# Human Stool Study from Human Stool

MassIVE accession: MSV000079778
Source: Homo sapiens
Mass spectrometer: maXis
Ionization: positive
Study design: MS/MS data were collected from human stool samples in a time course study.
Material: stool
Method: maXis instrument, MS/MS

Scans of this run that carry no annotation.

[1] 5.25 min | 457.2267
Ion at 421.131, int. 17 / Ion at 419.054, int. 24 / Ion at 254.121, int. 22 / Ion at 253.110, int. 36 / Ion at 221.139, int. 24 / Ion at 199.074, int. 57 / Ion at 168.096, int. 19 / Ion at 124.087, int. 100 / Ion at 123.080, int. 79 / Ion at 110.071, int. 76

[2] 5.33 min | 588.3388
Ion at 406.090, int. 10 / Ion at 405.095, int. 12 / Ion at 404.085, int. 23 / Ion at 386.081, int. 15 / Ion at 344.169, int. 12 / Ion at 343.165, int. 100 / Ion at 245.135, int. 16 / Ion at 227.105, int. 12 / Ion at 173.130, int. 11 / Ion at 129.100, int. 10

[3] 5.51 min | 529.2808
Ion at 510.280, int. 21 / Ion at 493.202, int. 16 / Ion at 470.267, int. 15 / Ion at 400.222, int. 100 / Ion at 275.173, int. 22 / Ion at 275.141, int. 38 / Ion at 135.079, int. 15 / Ion at 135.037, int. 15 / Ion at 130.066, int. 98 / Ion at 120.051, int. 15

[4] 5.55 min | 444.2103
Ion at 430.332, int. 46 / Ion at 429.322, int. 37 / Ion at 428.315, int. 100 / Ion at 383.293, int. 20 / Ion at 369.886, int. 14 / Ion at 273.217, int. 38 / Ion at 255.215, int. 16 / Ion at 161.133, int. 19 / Ion at 145.104, int. 22 / Ion at 119.059, int. 14

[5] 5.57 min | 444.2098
Ion at 430.337, int. 55 / Ion at 428.312, int. 100 / Ion at 390.138, int. 18 / Ion at 380.784, int. 17 / Ion at 375.145, int. 18 / Ion at 359.247, int. 22 / Ion at 279.098, int. 17 / Ion at 255.205, int. 19 / Ion at 128.073, int. 22 / Ion at 113.976, int. 17

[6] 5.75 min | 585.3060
Ion at 585.307, int. 100 / Ion at 461.229, int. 14 / Ion at 460.221, int. 40 / Ion at 459.213, int. 8 / Ion at 422.110, int. 6 / Ion at 404.084, int. 11 / Ion at 387.198, int. 5 / Ion at 299.140, int. 6 / Ion at 240.131, int. 6 / Ion at 126.091, int. 6

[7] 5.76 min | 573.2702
Ion at 571.250, int. 83 / Ion at 553.245, int. 65 / Ion at 445.217, int. 45 / Ion at 444.211, int. 88 / Ion at 426.199, int. 26 / Ion at 319.126, int. 30 / Ion at 280.081, int. 23 / Ion at 279.078, int. 100 / Ion at 261.064, int. 65 / Ion at 130.066, int. 82

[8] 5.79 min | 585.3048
Ion at 585.307, int. 100 / Ion at 526.457, int. 15 / Ion at 461.232, int. 22 / Ion at 460.223, int. 53 / Ion at 459.212, int. 15 / Ion at 453.215, int. 15 / Ion at 404.095, int. 21 / Ion at 293.126, int. 22 / Ion at 240.124, int. 16 / Ion at 166.082, int. 18

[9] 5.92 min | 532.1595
Ion at 410.188, int. 7 / Ion at 383.091, int. 7 / Ion at 382.092, int. 28 / Ion at 346.675, int. 7 / Ion at 327.938, int. 8 / Ion at 227.122, int. 10 / Ion at 178.056, int. 15 / Ion at 177.055, int. 100 / Ion at 146.034, int. 8 / Ion at 145.028, int. 16

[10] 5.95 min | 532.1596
Ion at 383.095, int. 10 / Ion at 382.088, int. 11 / Ion at 364.081, int. 13 / Ion at 206.043, int. 10 / Ion at 188.033, int. 11 / Ion at 178.059, int. 29 / Ion at 177.055, int. 100 / Ion at 151.040, int. 13 / Ion at 145.028, int. 20 / Ion at 117.032, int. 11

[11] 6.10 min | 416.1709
Ion at 416.171, int. 95 / Ion at 373.156, int. 12 / Ion at 372.141, int. 14 / Ion at 371.137, int. 100 / Ion at 370.131, int. 18 / Ion at 356.113, int. 17 / Ion at 255.087, int. 11 / Ion at 254.077, int. 15 / Ion at 130.066, int. 18 / Ion at 117.058, int. 29

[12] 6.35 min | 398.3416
Ion at 398.339, int. 100 / Ion at 380.182, int. 11 / Ion at 379.211, int. 12 / Ion at 360.678, int. 12 / Ion at 357.145, int. 11 / Ion at 356.083, int. 12 / Ion at 339.226, int. 13 / Ion at 337.175, int. 14 / Ion at 259.116, int. 12 / Ion at 212.916, int. 12

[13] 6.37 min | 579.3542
Ion at 579.363, int. 54 / Ion at 561.345, int. 33 / Ion at 283.120, int. 48 / Ion at 167.093, int. 62 / Ion at 154.042, int. 32 / Ion at 150.083, int. 31 / Ion at 149.081, int. 100 / Ion at 124.088, int. 33 / Ion at 123.079, int. 66 / Ion at 122.073, int. 68

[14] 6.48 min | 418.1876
Ion at 295.189, int. 7 / Ion at 290.136, int. 12 / Ion at 289.129, int. 48 / Ion at 245.100, int. 19 / Ion at 244.095, int. 100 / Ion at 230.117, int. 8 / Ion at 218.060, int. 7 / Ion at 173.129, int. 7 / Ion at 161.100, int. 11 / Ion at 130.066, int. 27

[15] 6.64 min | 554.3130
Ion at 430.211, int. 16 / Ion at 371.272, int. 15 / Ion at 365.127, int. 17 / Ion at 261.154, int. 15 / Ion at 194.095, int. 20 / Ion at 167.052, int. 20 / Ion at 166.049, int. 100 / Ion at 148.042, int. 29 / Ion at 125.998, int. 16 / Ion at 102.069, int. 15

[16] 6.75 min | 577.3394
Ion at 577.339, int. 73 / Ion at 283.121, int. 28 / Ion at 267.143, int. 26 / Ion at 253.113, int. 43 / Ion at 221.135, int. 23 / Ion at 167.095, int. 23 / Ion at 124.087, int. 55 / Ion at 123.080, int. 37 / Ion at 122.071, int. 100 / Ion at 110.072, int. 30

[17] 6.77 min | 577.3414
Ion at 577.343, int. 57 / Ion at 561.344, int. 22 / Ion at 282.112, int. 22 / Ion at 253.111, int. 25 / Ion at 221.142, int. 28 / Ion at 167.091, int. 21 / Ion at 124.088, int. 100 / Ion at 123.080, int. 71 / Ion at 122.071, int. 26 / Ion at 110.072, int. 43

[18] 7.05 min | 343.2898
Ion at 299.115, int. 2 / Ion at 242.232, int. 2 / Ion at 241.231, int. 19 / Ion at 240.228, int. 100 / Ion at 205.930, int. 2 / Ion at 187.062, int. 2 / Ion at 184.175, int. 3 / Ion at 183.172, int. 11 / Ion at 109.101, int. 5 / Ion at 95.086, int. 3

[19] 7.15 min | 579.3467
Ion at 297.123, int. 100 / Ion at 221.137, int. 21 / Ion at 177.110, int. 32 / Ion at 167.090, int. 25 / Ion at 155.099, int. 24 / Ion at 149.082, int. 21 / Ion at 146.092, int. 21 / Ion at 133.089, int. 42 / Ion at 124.082, int. 30 / Ion at 102.066, int. 24

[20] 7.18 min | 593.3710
Ion at 593.371, int. 50 / Ion at 283.118, int. 55 / Ion at 177.112, int. 33 / Ion at 167.094, int. 51 / Ion at 154.043, int. 31 / Ion at 149.081, int. 100 / Ion at 133.085, int. 53 / Ion at 124.087, int. 37 / Ion at 123.078, int. 70 / Ion at 122.072, int. 94

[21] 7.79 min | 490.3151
Ion at 473.303, int. 30 / Ion at 472.304, int. 83 / Ion at 454.290, int. 11 / Ion at 372.249, int. 15 / Ion at 354.242, int. 10 / Ion at 197.063, int. 13 / Ion at 196.059, int. 100 / Ion at 178.049, int. 55 / Ion at 160.039, int. 35 / Ion at 107.085, int. 9

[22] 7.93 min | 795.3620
Ion at 628.578, int. 11 / Ion at 580.453, int. 11 / Ion at 453.183, int. 14 / Ion at 438.676, int. 12 / Ion at 438.234, int. 12 / Ion at 437.191, int. 12 / Ion at 413.263, int. 13 / Ion at 410.179, int. 19 / Ion at 409.175, int. 100 / Ion at 336.244, int. 13

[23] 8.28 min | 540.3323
Ion at 538.373, int. 6 / Ion at 441.390, int. 5 / Ion at 437.193, int. 8 / Ion at 335.245, int. 5 / Ion at 330.177, int. 5 / Ion at 286.144, int. 7 / Ion at 167.055, int. 15 / Ion at 166.050, int. 100 / Ion at 149.042, int. 8 / Ion at 148.042, int. 32

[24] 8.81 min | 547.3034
Ion at 532.306, int. 82 / Ion at 529.109, int. 25 / Ion at 528.102, int. 31 / Ion at 511.096, int. 23 / Ion at 510.088, int. 100 / Ion at 493.077, int. 31 / Ion at 492.312, int. 65 / Ion at 290.132, int. 23 / Ion at 215.181, int. 26 / Ion at 136.040, int. 24

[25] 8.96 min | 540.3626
Ion at 327.088, int. 7 / Ion at 301.156, int. 8 / Ion at 246.078, int. 7 / Ion at 168.059, int. 10 / Ion at 167.055, int. 15 / Ion at 166.050, int. 100 / Ion at 148.039, int. 54 / Ion at 141.102, int. 7 / Ion at 135.132, int. 7 / Ion at 121.045, int. 7

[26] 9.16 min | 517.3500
Ion at 517.354, int. 100 / Ion at 503.252, int. 20 / Ion at 496.242, int. 14 / Ion at 459.249, int. 23 / Ion at 367.848, int. 12 / Ion at 303.156, int. 12 / Ion at 207.071, int. 11 / Ion at 166.984, int. 12 / Ion at 145.100, int. 12 / Ion at 104.109, int. 14

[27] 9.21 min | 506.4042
Ion at 506.403, int. 100 / Ion at 504.315, int. 18 / Ion at 358.187, int. 13 / Ion at 346.238, int. 41 / Ion at 329.220, int. 15 / Ion at 328.228, int. 40 / Ion at 159.114, int. 15 / Ion at 154.047, int. 23 / Ion at 132.100, int. 25 / Ion at 104.109, int. 56

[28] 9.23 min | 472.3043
Ion at 472.305, int. 44 / Ion at 454.295, int. 9 / Ion at 354.244, int. 6 / Ion at 299.257, int. 9 / Ion at 197.065, int. 13 / Ion at 196.060, int. 100 / Ion at 191.176, int. 10 / Ion at 178.050, int. 43 / Ion at 160.038, int. 17 / Ion at 134.061, int. 7

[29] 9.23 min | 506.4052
Ion at 506.404, int. 100 / Ion at 426.267, int. 24 / Ion at 392.202, int. 17 / Ion at 374.199, int. 22 / Ion at 347.237, int. 20 / Ion at 346.237, int. 82 / Ion at 329.220, int. 28 / Ion at 328.227, int. 20 / Ion at 165.087, int. 21 / Ion at 104.109, int. 48

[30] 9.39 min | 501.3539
Ion at 501.354, int. 100 / Ion at 462.245, int. 13 / Ion at 368.224, int. 16 / Ion at 350.210, int. 10 / Ion at 274.129, int. 9 / Ion at 256.098, int. 30 / Ion at 211.124, int. 10 / Ion at 180.064, int. 12 / Ion at 148.037, int. 13 / Ion at 106.082, int. 9
